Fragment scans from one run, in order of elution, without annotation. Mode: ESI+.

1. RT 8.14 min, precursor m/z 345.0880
331.085, 490
330.073, 3599
317.072, 524
315.054, 4839
314.069, 507
313.061, 1731
312.063, 10000
301.063, 414
289.097, 642
288.059, 431
287.047, 1394
285.079, 583
284.065, 540
95.098, 482
85.031, 439

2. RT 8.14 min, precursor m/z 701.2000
341.115, 1046
326.098, 612
325.087, 2998
198.071, 745
181.048, 1404
180.071, 632
179.069, 1178
163.040, 10000
145.067, 490

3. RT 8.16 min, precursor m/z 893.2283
749.205, 1510
748.198, 4741
747.190, 9419
663.006, 464
585.136, 446
424.115, 2993
423.106, 10000
357.124, 455
326.101, 446
325.093, 2549
163.043, 1101

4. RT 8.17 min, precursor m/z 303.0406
286.039, 9730
285.072, 4553
257.044, 7677
256.214, 4553
215.184, 4643
177.152, 4376
165.013, 10000
153.017, 5624
147.086, 8751
145.097, 5000
135.115, 5180
107.084, 6873
105.070, 6339
95.095, 4733
71.054, 5894

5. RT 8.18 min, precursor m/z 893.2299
749.182, 753
748.191, 4480
747.426, 469
747.198, 10000
586.187, 410
585.155, 628
425.105, 615
424.112, 1473
423.106, 9087
326.138, 463
326.087, 608
325.091, 2803
163.041, 1777
71.045, 443

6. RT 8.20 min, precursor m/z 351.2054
333.206, 2448
316.196, 2153
315.193, 10000
233.143, 778
229.121, 756
227.146, 819
217.080, 662
189.086, 988
165.058, 2153
163.074, 746
161.061, 683
159.079, 903
155.115, 693
151.039, 756
149.065, 819
147.081, 1617
147.042, 924
137.132, 1030
131.080, 830
127.108, 1019
123.114, 1366
121.099, 1198
121.064, 956
119.086, 1334
109.099, 893
85.063, 724
81.067, 1250
69.070, 1166

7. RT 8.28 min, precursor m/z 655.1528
369.116, 1898
352.083, 503
351.139, 568
351.095, 681
288.059, 414
287.059, 1589
208.068, 1979
207.066, 10000
175.036, 479

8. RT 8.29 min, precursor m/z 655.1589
369.124, 1666
287.060, 1360
277.059, 468
225.076, 402
208.066, 1024
207.168, 439
207.064, 10000
175.039, 512

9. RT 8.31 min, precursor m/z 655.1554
369.113, 1495
352.111, 564
351.109, 842
288.059, 409
287.054, 1201
269.263, 531
208.102, 662
208.069, 842
207.066, 10000

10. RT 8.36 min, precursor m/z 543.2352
363.178, 1053
346.171, 1302
345.170, 5039
327.160, 1160
195.065, 2103
187.133, 859
178.058, 902
177.055, 10000
175.040, 553
170.124, 665
169.121, 5259
167.068, 618
151.106, 471
149.060, 1434
123.116, 1004

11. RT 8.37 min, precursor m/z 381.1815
345.175, 624
327.152, 1370
309.323, 559
299.157, 550
253.274, 485
247.114, 466
195.066, 1240
178.056, 1287
177.054, 10000
175.040, 513
169.122, 3345
159.042, 2023
151.111, 1118
150.059, 578
149.061, 6860
133.067, 783
131.094, 596
131.051, 569
123.117, 5454
123.061, 615
121.064, 2031
109.101, 457
109.070, 596
107.081, 559
95.094, 746
95.049, 578
93.071, 839
81.070, 2385

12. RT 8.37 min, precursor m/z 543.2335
363.181, 1211
346.171, 1451
345.168, 6704
327.160, 1416
195.066, 1588
187.133, 895
178.058, 888
177.055, 10000
175.036, 566
170.128, 544
169.123, 4983
167.071, 603
159.045, 429
149.060, 1256
123.117, 1200

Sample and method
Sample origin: Eremophila cuneifolia
Acquired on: micrOTOF-Q II
Phylogenetic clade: h11
Setting: eremean
Material: leaf extract
Data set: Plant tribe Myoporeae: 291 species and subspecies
